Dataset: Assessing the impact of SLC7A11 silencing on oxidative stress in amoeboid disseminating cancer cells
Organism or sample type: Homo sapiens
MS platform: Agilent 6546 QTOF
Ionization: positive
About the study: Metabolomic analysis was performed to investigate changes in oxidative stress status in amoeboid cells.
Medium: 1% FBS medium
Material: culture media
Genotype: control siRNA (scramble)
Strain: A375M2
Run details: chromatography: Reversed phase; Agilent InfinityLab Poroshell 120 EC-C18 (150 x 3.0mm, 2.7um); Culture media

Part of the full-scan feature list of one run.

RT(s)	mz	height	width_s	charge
553	718.978	8.5e3	10	1
553	112.006	8.4e3	9	-
553	702.037	6.4e3	6	-
553	845.091	6.1e3	4	-
553	510.112	5.9e3	7	-
553	163.070	5.4e3	9	-
553	653.164	5.4e3	5	-
554	794.250	7.8e3	5	1
555	102.090	9.7e3	7	-
556	279.131	2.2e4	7	1
556	193.093	2.2e4	4	-
556	106.064	1.5e4	9	-
556	505.059	1.4e4	8	1
556	118.064	1.4e4	10	-
556	143.080	9.3e3	8	-
556	849.129	8.4e3	8	-
556	734.944	7.3e3	8	-
556	1041.063	5.9e3	7	-
556	137.059	5.8e3	8	-
556	636.224	5.5e3	7	-
556	507.048	5.3e3	9	-
556	865.101	5.2e3	6	-
557	147.043	3.6e4	9	1
557	120.043	3.2e4	9	1
557	105.044	2.0e4	8	-
557	696.998	1.9e4	8	1
557	345.075	1.9e4	6	1
557	543.016	1.7e4	9	1
557	827.154	1.6e4	7	1
557	162.090	1.5e4	7	-
557	108.055	1.5e4	9	-
557	635.225	1.3e4	6	1
557	651.192	1.3e4	5	1
557	121.064	1.2e4	9	-
557	391.078	1.1e4	6	-
557	558.982	1.1e4	6	1
557	133.051	9.8e3	8	-
557	118.040	9.1e3	6	-
557	471.350	9.1e3	5	-
557	375.101	8.7e3	6	-
557	117.056	8.0e3	8	-
557	527.049	7.0e3	9	-
558	289.173	2.8e4	4	1
558	243.168	2.2e4	6	-
558	122.070	1.1e4	11	-
558	422.138	1.1e4	7	1
558	174.021	8.6e3	9	-
558	564.998	5.9e3	7	-
558	229.152	5.8e3	5	-
559	323.121	8.1e3	13	-
559	196.915	7.9e3	21	-
559	259.106	5.3e3	11	-
560	305.110	1.2e4	11	-
560	227.137	6.5e3	6	-
561	155.153	7.7e3	7	-
561	339.085	5.2e3	6	-
562	122.044	2.7e4	7	-
562	353.066	2.5e4	5	1
562	237.089	2.4e4	5	1
562	347.050	1.8e4	5	-
562	309.103	1.8e4	5	1
562	128.001	1.7e4	5	-
562	401.937	1.6e4	6	-
562	202.923	1.3e4	9	-
562	168.050	1.3e4	6	-
562	281.078	1.2e4	5	-
562	331.072	1.2e4	5	-
562	341.996	1.1e4	7	-
562	143.996	9.7e3	6	-
562	468.124	9.4e3	4	-
562	144.038	8.3e3	6	-
562	124.060	8.1e3	7	-
562	577.897	7.7e3	6	-
562	523.005	7.6e3	5	-
562	372.173	7.4e3	9	-
562	365.967	6.8e3	6	-
562	555.917	6.4e3	4	-
562	407.953	6.2e3	5	-
562	112.977	6.1e3	6	-
562	265.101	5.2e3	4	-
563	395.920	3.0e4	5	-
563	316.209	1.9e4	6	1
563	385.971	1.0e4	5	-
563	182.020	1.0e4	5	-
563	363.978	9.4e3	6	-
563	538.977	8.8e3	5	-
563	518.105	8.3e3	4	-
563	512.087	8.0e3	4	-
563	566.974	7.2e3	5	-
563	343.985	7.1e3	7	-
563	212.038	6.5e3	7	-
563	204.001	6.5e3	5	-
563	501.031	6.4e3	5	-
563	593.863	5.5e3	5	-
564	114.090	3.0e4	10	-
566	406.168	1.2e4	7	-
566	425.210	5.9e3	6	-
566	172.085	5.2e3	4	-
567	243.086	2.6e4	5	1
567	591.052	8.0e3	5	-
